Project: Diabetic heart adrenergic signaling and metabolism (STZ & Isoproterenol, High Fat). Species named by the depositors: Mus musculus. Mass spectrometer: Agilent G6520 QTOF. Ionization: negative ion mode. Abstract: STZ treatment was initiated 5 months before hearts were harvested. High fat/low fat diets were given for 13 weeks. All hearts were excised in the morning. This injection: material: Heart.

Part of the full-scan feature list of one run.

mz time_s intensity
347.194 1628 9.7e2
523.082 1629 1.2e3
273.868 1629 1.0e3
1004.968 1629 7.7e2
530.287 1629 7.6e2
347.070 1629 7.6e2
600.212 1629 7.4e2
383.049 1630 1.0e3
619.314 1630 9.5e2
197.946 1630 7.4e2
474.244 1631 7.9e2
385.045 1632 9.9e2
477.259 1632 9.1e2
603.936 1632 8.3e2
580.058 1632 8.0e2
276.918 1632 7.0e2
468.103 1633 1.0e3
230.973 1633 7.8e2
504.267 1633 7.6e2
470.234 1634 7.9e2
193.044 1634 7.3e2
270.881 1634 6.9e2
636.329 1635 6.6e2
530.944 1636 1.3e3
594.936 1636 9.8e2
318.130 1636 9.3e2
365.207 1636 9.0e2
418.218 1636 8.8e2
302.912 1636 7.3e2
223.017 1636 7.3e2
249.022 1637 1.3e3
293.874 1637 7.1e2
283.042 1637 6.9e2
311.890 1638 9.2e2
600.206 1638 8.5e2
314.885 1638 8.2e2
595.098 1638 7.6e2
515.252 1639 1.2e3
490.262 1639 7.8e2
603.929 1639 7.6e2
488.261 1640 1.1e3
715.157 1640 1.1e3
475.278 1641 1.2e3
581.048 1641 7.8e2
546.084 1641 7.5e2
321.184 1641 7.3e2
587.083 1641 7.1e2
177.031 1642 1.2e3
539.118 1642 9.4e2
350.841 1642 8.8e2
505.253 1642 8.2e2
202.041 1642 7.9e2
593.102 1643 1.2e3
249.018 1643 1.2e3
661.342 1643 7.6e2
279.147 1644 1.2e3
491.257 1644 9.1e2
332.255 1644 7.7e2
487.137 1644 7.3e2
644.928 1644 7.1e2
353.177 1645 8.1e2
570.074 1645 7.2e2
397.199 1645 7.0e2
485.253 1645 6.7e2
580.939 1645 6.7e2
517.250 1646 8.5e2
380.880 1646 7.8e2
440.849 1646 7.6e2
516.137 1646 7.1e2
477.273 1646 7.0e2
451.264 1646 6.9e2
230.970 1646 6.7e2
504.272 1647 7.1e2
313.892 1647 6.4e2
245.179 1648 7.5e2
476.280 1648 7.1e2
417.246 1648 7.0e2
505.244 1649 7.9e2
366.869 1649 7.0e2
475.268 1650 9.6e2
249.025 1650 8.6e2
499.253 1650 6.9e2
332.892 1650 6.8e2
170.822 1650 6.7e2
294.164 1651 8.9e2
176.913 1651 8.4e2
290.887 1651 8.1e2
418.226 1651 6.6e2
501.243 1652 1.2e3
338.880 1652 8.1e2
323.171 1652 8.0e2
444.228 1652 7.7e2
390.231 1654 1.1e3
338.874 1654 9.6e2
638.926 1654 7.2e2
347.189 1654 6.5e2
249.021 1655 1.1e3
192.056 1655 9.0e2
588.930 1655 8.4e2
538.933 1655 6.4e2
334.127 1656 6.7e2
276.918 1656 6.6e2
314.888 1657 1.2e3
369.227 1657 8.2e2
490.268 1657 7.4e2
273.867 1658 1.1e3
345.066 1658 8.2e2
380.884 1659 9.5e2
607.351 1659 8.4e2
459.283 1660 1.1e3
136.881 1660 8.3e2
281.230 1660 6.5e2
367.218 1661 1.3e3
314.890 1661 1.1e3
938.958 1661 8.7e2
209.053 1661 8.0e2
193.042 1661 7.4e2
491.257 1661 7.2e2
643.325 1661 6.4e2
138.931 1662 8.6e2
418.222 1662 8.5e2
661.168 1662 7.7e2
291.083 1663 7.6e2
984.959 1663 6.7e2
406.223 1663 6.5e2
379.896 1663 6.5e2
481.154 1664 9.3e2
281.235 1664 7.9e2
157.111 1664 7.2e2
381.211 1665 1.2e3
327.009 1665 9.9e2
513.268 1665 9.7e2
268.885 1665 9.0e2
253.002 1665 7.9e2
773.121 1665 7.4e2
316.866 1666 9.5e2
462.253 1666 9.0e2
469.255 1666 7.6e2
425.235 1666 7.5e2
177.028 1667 1.0e3
444.221 1667 8.4e2
517.253 1667 7.5e2
519.096 1668 1.2e3
434.269 1668 1.1e3
515.261 1668 9.9e2
459.273 1669 8.4e2
338.878 1669 7.8e2
541.136 1669 7.4e2
188.928 1669 7.4e2
120.027 1669 7.4e2
443.225 1669 6.9e2
435.254 1670 1.1e3
285.078 1670 1.0e3
643.331 1670 7.3e2
192.059 1670 7.3e2
171.090 1670 6.7e2
356.974 1670 6.4e2
345.064 1671 7.2e2
660.172 1672 1.0e3
380.887 1672 8.8e2
250.968 1672 7.8e2
675.342 1672 6.5e2
350.837 1672 6.4e2
260.904 1673 1.1e3
390.230 1673 1.1e3
361.170 1673 8.8e2
699.353 1673 7.1e2
195.018 1673 6.8e2
504.253 1673 6.6e2
693.940 1674 7.3e2
475.268 1675 9.6e2
494.946 1675 8.4e2
521.088 1675 6.6e2
318.130 1676 9.7e2
192.056 1676 9.2e2
521.083 1676 8.7e2
230.972 1676 7.5e2
579.112 1677 8.3e2
311.892 1677 8.3e2
368.226 1677 7.2e2
395.225 1678 8.5e2
261.114 1678 7.8e2
448.249 1679 9.3e2
404.215 1679 7.5e2
490.280 1679 7.3e2
439.250 1680 7.4e2
636.327 1680 7.1e2
475.275 1681 8.5e2
366.869 1681 8.3e2
607.352 1681 7.0e2
333.249 1681 6.7e2
430.223 1682 6.8e2
327.005 1683 9.0e2
337.880 1684 9.8e2
333.254 1684 8.6e2
290.042 1684 7.7e2
325.166 1685 1.2e3
249.019 1685 1.2e3
156.939 1685 1.0e3
435.259 1685 8.7e2
577.111 1686 9.1e2
120.027 1686 8.1e2
304.152 1687 6.9e2
269.228 1688 8.5e2
408.253 1688 7.6e2
261.111 1688 7.1e2
334.127 1688 6.5e2
241.201 1689 1.1e3
475.268 1690 7.8e2
444.113 1690 7.1e2
290.889 1690 6.7e2
156.936 1691 1.1e3
358.862 1691 9.0e2
365.209 1691 8.0e2
443.220 1691 7.1e2
699.350 1691 7.0e2
393.270 1691 6.7e2
553.168 1692 1.1e3
446.221 1692 9.1e2
445.214 1694 9.9e2
274.039 1695 6.9e2
591.142 1695 6.9e2
673.330 1696 8.6e2
463.124 1696 7.1e2
488.250 1696 7.0e2
209.054 1696 6.9e2
369.223 1697 1.2e3
581.336 1697 1.1e3
192.058 1697 7.9e2
589.143 1698 1.0e3
463.249 1698 9.3e2
517.249 1698 8.0e2
829.254 1698 8.0e2
459.286 1698 7.5e2
276.916 1698 7.5e2
501.244 1699 1.0e3
338.873 1699 7.1e2
434.270 1700 9.3e2
415.234 1700 8.1e2
202.042 1701 1.0e3
440.852 1701 8.3e2
269.234 1701 7.9e2
409.228 1701 7.9e2
380.885 1701 7.6e2
991.912 1702 8.6e2
488.258 1702 6.5e2
333.250 1703 1.2e3
209.056 1703 7.9e2
486.228 1703 6.8e2
463.258 1704 9.8e2
339.016 1704 8.4e2
157.112 1705 6.9e2
313.239 1706 8.3e2
475.270 1706 7.8e2
338.877 1707 9.6e2
393.268 1707 9.6e2
470.230 1707 7.4e2
446.235 1707 7.3e2
209.921 1708 1.1e3
230.903 1708 1.1e3
603.934 1708 8.1e2
793.278 1708 7.8e2
407.136 1708 6.8e2
249.022 1709 1.2e3
828.955 1709 9.2e2
350.839 1709 7.3e2
347.189 1709 6.5e2
434.266 1710 8.5e2
171.125 1710 7.7e2
416.243 1711 9.1e2
466.105 1711 7.8e2
440.846 1711 6.6e2
316.866 1712 9.6e2
284.251 1712 9.6e2
369.219 1713 1.2e3
449.263 1713 8.0e2
697.146 1714 7.8e2
302.912 1714 7.6e2
347.067 1714 6.9e2
280.888 1714 6.8e2
635.321 1715 8.7e2
273.865 1715 8.6e2
443.217 1715 7.9e2
448.241 1715 7.2e2
503.251 1718 9.5e2
444.223 1718 7.3e2
459.279 1718 7.3e2
193.042 1718 7.1e2
422.209 1718 6.9e2
361.175 1718 6.8e2
489.258 1720 1.1e3
445.207 1720 8.6e2
155.936 1721 1.2e3
422.204 1721 8.5e2
696.144 1721 7.4e2
793.285 1722 7.5e2
98.944 1722 7.3e2
488.241 1722 7.2e2
268.890 1722 6.4e2
443.222 1723 7.9e2
369.223 1723 7.1e2
617.318 1724 7.2e2
195.016 1724 7.0e2
230.972 1725 8.7e2
276.916 1726 7.8e2
280.968 1726 7.7e2
241.204 1726 7.7e2
134.963 1726 7.5e2
379.892 1726 7.1e2
269.227 1726 6.5e2
345.070 1727 7.8e2
445.217 1727 7.3e2
446.230 1727 6.8e2
193.043 1728 1.1e3
230.903 1729 8.7e2
661.171 1729 7.8e2
637.181 1730 8.1e2
693.939 1730 6.8e2
475.263 1730 6.6e2
695.144 1731 1.2e3
261.112 1731 6.6e2
338.870 1732 7.3e2
157.110 1732 7.0e2
461.253 1733 1.3e3
358.861 1733 8.1e2
794.284 1734 7.5e2
361.170 1735 8.9e2
673.333 1735 7.8e2
260.904 1736 1.1e3
709.197 1736 9.2e2
673.223 1736 8.1e2
202.039 1736 8.0e2
138.930 1736 7.4e2
422.211 1737 7.6e2
332.897 1737 7.1e2
192.057 1737 6.7e2
416.245 1738 9.5e2
448.248 1738 6.7e2
314.888 1739 1.0e3
418.220 1739 6.5e2
327.009 1740 1.0e3
274.038 1740 9.3e2
171.125 1740 7.9e2
291.078 1741 8.5e2
345.065 1741 8.3e2
310.880 1741 7.2e2
241.200 1742 8.5e2
489.254 1742 8.2e2
475.278 1742 8.0e2
230.972 1743 9.3e2
515.261 1743 8.5e2
449.267 1744 8.8e2
503.255 1744 7.1e2
311.891 1744 6.9e2
249.017 1745 9.9e2
280.965 1745 9.0e2
280.886 1745 7.4e2
345.070 1747 7.9e2
209.054 1748 7.9e2
711.906 1748 6.8e2
358.863 1749 7.9e2
444.218 1749 7.3e2
327.006 1750 1.0e3
253.004 1750 8.3e2
330.956 1751 1.1e3
447.246 1751 8.9e2
501.240 1751 8.2e2
157.113 1751 6.9e2
673.325 1751 6.5e2
249.023 1752 1.1e3
161.831 1752 1.1e3
515.252 1752 8.3e2
338.873 1752 7.9e2
561.296 1752 6.9e2
273.864 1753 8.0e2
828.953 1755 7.8e2
422.211 1755 7.8e2
358.860 1755 7.7e2
503.245 1756 7.5e2
290.042 1756 6.7e2
156.937 1757 1.1e3
404.210 1757 6.4e2
274.866 1758 9.9e2
440.847 1758 6.6e2
461.257 1759 1.2e3
711.915 1759 7.4e2
444.949 1759 7.0e2
1159.946 1760 1.1e3
293.162 1760 1.0e3
318.869 1762 9.6e2
302.911 1762 9.1e2
795.276 1762 8.3e2
443.221 1762 7.5e2
199.157 1762 7.1e2
432.237 1763 1.0e3
358.864 1763 9.7e2
330.960 1764 1.2e3
337.881 1764 9.7e2
345.070 1764 8.5e2
581.339 1764 7.2e2
